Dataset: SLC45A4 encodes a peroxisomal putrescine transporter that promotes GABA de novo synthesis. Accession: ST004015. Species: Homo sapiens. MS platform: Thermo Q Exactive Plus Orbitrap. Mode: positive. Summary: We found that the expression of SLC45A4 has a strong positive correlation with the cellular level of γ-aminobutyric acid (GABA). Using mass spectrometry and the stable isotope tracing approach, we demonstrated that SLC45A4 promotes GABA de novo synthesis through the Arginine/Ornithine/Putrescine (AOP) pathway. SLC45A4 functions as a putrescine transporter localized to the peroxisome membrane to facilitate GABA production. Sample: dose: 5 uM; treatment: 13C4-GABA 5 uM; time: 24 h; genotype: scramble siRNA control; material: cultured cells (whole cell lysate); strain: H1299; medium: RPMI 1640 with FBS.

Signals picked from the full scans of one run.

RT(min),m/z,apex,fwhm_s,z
8.80,317.095,5.4e4,4,-
8.80,337.053,3.5e4,2,-
8.81,502.096,2.9e5,4,1
8.81,339.064,1.9e5,5,1
8.81,176.083,1.8e5,6,-
8.81,85.048,1.6e5,6,-
8.81,186.016,1.4e5,4,-
8.81,371.006,9.1e4,5,-
8.81,687.095,8.2e4,3,-
8.81,431.026,6.4e4,6,-
8.81,114.128,6.0e4,60,-
8.81,432.985,5.7e4,5,-
8.81,464.135,5.0e4,4,-
8.81,226.037,4.6e4,6,-
8.81,171.016,4.4e4,5,-
8.81,352.032,4.0e4,4,-
8.81,454.967,3.7e4,4,-
8.81,518.060,2.4e5,4,-
8.81,365.105,1.2e5,7,-
8.81,412.033,4.7e4,6,-
8.81,152.031,4.2e4,4,-
8.81,703.059,4.0e4,3,-
8.81,89.067,3.2e4,7,-
8.82,287.054,2.4e5,9,-
8.82,171.076,1.1e5,7,-
8.82,349.117,4.2e4,10,-
8.82,193.027,4.1e4,5,-
8.82,114.066,3.8e4,62,-
8.82,136.078,2.5e5,14,-
8.82,149.057,2.2e5,6,-
8.82,168.154,8.7e4,11,-
8.82,115.118,7.6e4,48,-
8.82,85.029,5.9e4,6,-
8.82,85.042,3.8e4,10,-
8.83,117.066,1.2e5,8,-
8.83,239.665,7.8e4,28,-
8.83,260.145,5.0e4,4,-
8.83,178.122,4.8e4,132,-
8.83,662.110,3.9e4,5,-
8.83,515.073,2.3e5,6,-
8.83,131.034,8.0e4,7,-
8.83,210.183,7.4e4,4,-
8.83,700.072,4.0e4,5,-
8.83,167.055,4.0e4,83,-
8.84,141.998,3.4e4,61,-
8.84,264.001,3.3e4,7,-
8.85,678.089,7.9e4,4,-
8.85,133.133,6.9e4,212,-
8.85,389.215,3.7e4,6,-
8.85,175.119,6.8e4,15,-
8.85,176.103,3.8e4,10,-
8.86,258.109,1.8e5,10,-
8.86,477.113,1.0e5,6,1
8.86,211.012,7.8e4,19,-
8.86,449.336,5.3e4,107,-
8.86,499.093,4.8e4,7,-
8.86,508.100,3.6e4,6,-
8.86,133.097,3.4e4,13,-
8.86,675.102,1.2e5,8,-
8.86,531.037,8.4e4,7,-
8.86,89.079,5.2e4,672,-
8.86,422.289,3.6e4,19,-
8.86,300.061,3.3e4,6,-
8.87,516.076,4.4e4,7,-
8.87,838.119,3.5e4,5,-
8.87,152.128,3.3e4,52,-
8.87,366.143,2.6e5,7,-
8.87,316.057,1.2e5,7,-
8.87,537.055,6.5e4,7,-
8.87,304.059,5.5e4,8,-
8.87,332.031,5.5e4,5,-
8.87,697.085,5.3e4,10,-
8.87,274.048,3.6e4,9,-
8.87,265.177,3.5e4,89,-
8.87,232.169,3.4e4,393,-
8.88,92.071,7.0e4,163,-
8.88,328.056,6.5e4,8,-
8.88,129.066,4.5e4,14,-
8.88,350.216,3.5e4,12,-
8.89,139.123,1.3e5,109,-
8.89,149.013,1.0e5,8,-
8.89,179.048,9.9e4,8,-
8.89,288.064,6.7e4,8,-
8.89,276.064,4.5e4,9,-
8.89,653.120,2.5e5,7,1
8.89,289.048,9.3e4,9,-
8.89,233.914,3.8e4,5,-
8.89,235.912,3.6e4,5,-
8.90,390.081,8.4e4,9,-
8.90,86.097,7.1e4,120,-
8.90,223.058,4.9e4,67,-
8.90,361.078,4.8e4,11,-
8.90,233.058,4.7e4,6,-
8.90,630.185,4.5e4,6,-
8.90,407.062,3.8e4,8,-
8.90,173.128,3.5e4,599,-
8.90,290.198,3.2e4,2,-
8.90,637.157,2.1e5,7,1
8.90,332.077,5.8e4,8,-
8.90,260.070,4.0e4,7,-
8.90,83.050,3.6e4,2,-
8.90,144.102,3.5e4,7,-
8.91,177.033,2.5e5,9,-
8.91,339.133,8.1e4,8,-
8.91,659.138,6.9e4,7,-
8.91,164.007,4.9e4,8,-
8.91,222.112,4.3e4,60,-
8.91,668.131,3.6e4,7,-
8.91,296.242,3.3e4,22,-
8.91,339.096,1.1e5,10,-
8.91,322.070,9.9e4,11,-
8.91,151.011,4.6e4,8,-
8.91,182.009,3.7e4,4,-
8.92,406.058,2.7e5,11,-
8.92,247.166,1.7e5,154,-
8.92,409.045,8.7e4,14,-
8.92,387.064,8.0e4,8,-
8.92,183.061,7.6e4,66,-
8.92,356.075,5.2e4,15,-
8.92,428.040,5.0e4,14,-
8.92,189.019,4.8e4,12,-
8.93,218.033,2.5e5,55,-
8.93,353.058,4.6e4,12,-
8.93,259.038,4.6e4,11,-
8.93,351.132,3.8e4,6,-
8.93,199.039,2.3e5,59,-
8.93,407.207,1.7e5,12,-
8.93,478.323,1.3e5,14,-
8.93,162.008,8.6e4,9,-
8.94,390.227,2.0e5,13,-
8.94,386.277,1.5e5,14,-
8.94,406.201,6.6e4,11,-
8.94,444.004,5.4e4,12,-
8.94,277.048,6.4e4,9,-
8.94,361.047,3.5e4,8,-
8.94,319.044,3.3e4,7,-
8.95,479.075,4.6e4,9,-
8.96,158.996,1.6e5,56,-
8.96,368.019,1.4e5,13,-
8.96,385.271,5.4e4,16,-
8.96,102.034,3.5e4,52,-
8.97,526.008,4.5e4,16,-
8.97,450.022,9.9e4,16,-
8.97,374.036,8.7e4,14,-
8.97,116.034,4.4e4,11,-
8.97,135.048,4.2e4,16,-
8.97,367.065,3.3e4,7,-
8.99,340.080,6.3e4,13,-
8.99,249.985,3.4e4,10,-
8.99,88.040,7.4e4,16,-
9.00,208.169,3.6e4,227,-
9.03,254.044,4.4e4,18,-
9.03,200.004,4.3e4,92,-
9.03,173.078,3.6e4,33,-
9.03,178.008,9.3e4,25,-
9.04,232.012,7.6e4,18,-
9.04,213.018,6.1e4,18,-
9.05,273.167,3.4e4,37,-
9.05,147.162,6.3e4,64,-
9.06,149.013,3.7e4,53,-
9.07,175.001,6.6e4,61,-
9.08,253.994,9.3e4,23,-
9.08,112.979,3.6e4,66,-
9.09,84.081,3.8e4,75,-
9.10,116.986,4.1e4,62,-
9.10,162.008,3.6e4,15,-
9.10,146.980,1.4e5,82,-
9.10,256.964,3.9e4,27,-
9.11,87.092,7.9e4,119,-
9.11,219.017,5.0e4,52,-
9.12,275.976,5.5e4,26,-
9.12,204.015,6.3e4,58,-
9.12,154.005,6.3e4,68,-
9.12,112.095,3.7e4,95,-
9.13,185.021,2.3e5,72,-
9.14,139.018,4.7e4,68,-
9.15,260.044,1.1e5,53,-
9.15,242.052,1.1e5,62,-
9.15,299.970,9.0e4,29,-
9.15,156.149,3.8e4,107,-
9.15,225.997,3.5e4,24,-
9.15,206.027,1.2e5,40,-
9.15,143.995,9.3e4,62,-
9.16,183.024,7.7e4,72,-
9.17,183.032,4.2e4,34,-
9.17,297.990,2.1e5,28,-
9.17,297.007,5.2e4,26,-
9.18,364.016,4.1e4,25,-
9.19,177.007,7.9e4,56,-
9.20,322.989,6.8e4,27,-
9.20,213.970,3.7e4,24,-
9.21,141.005,1.8e5,66,-
9.21,404.992,6.4e4,25,-
9.22,379.993,1.0e5,26,-
9.22,339.017,8.4e4,26,-
9.22,239.018,5.1e4,27,-
9.22,480.978,3.5e4,19,-
9.22,181.981,3.3e4,37,-
9.22,281.029,5.0e4,28,-
9.22,280.953,5.0e4,31,-
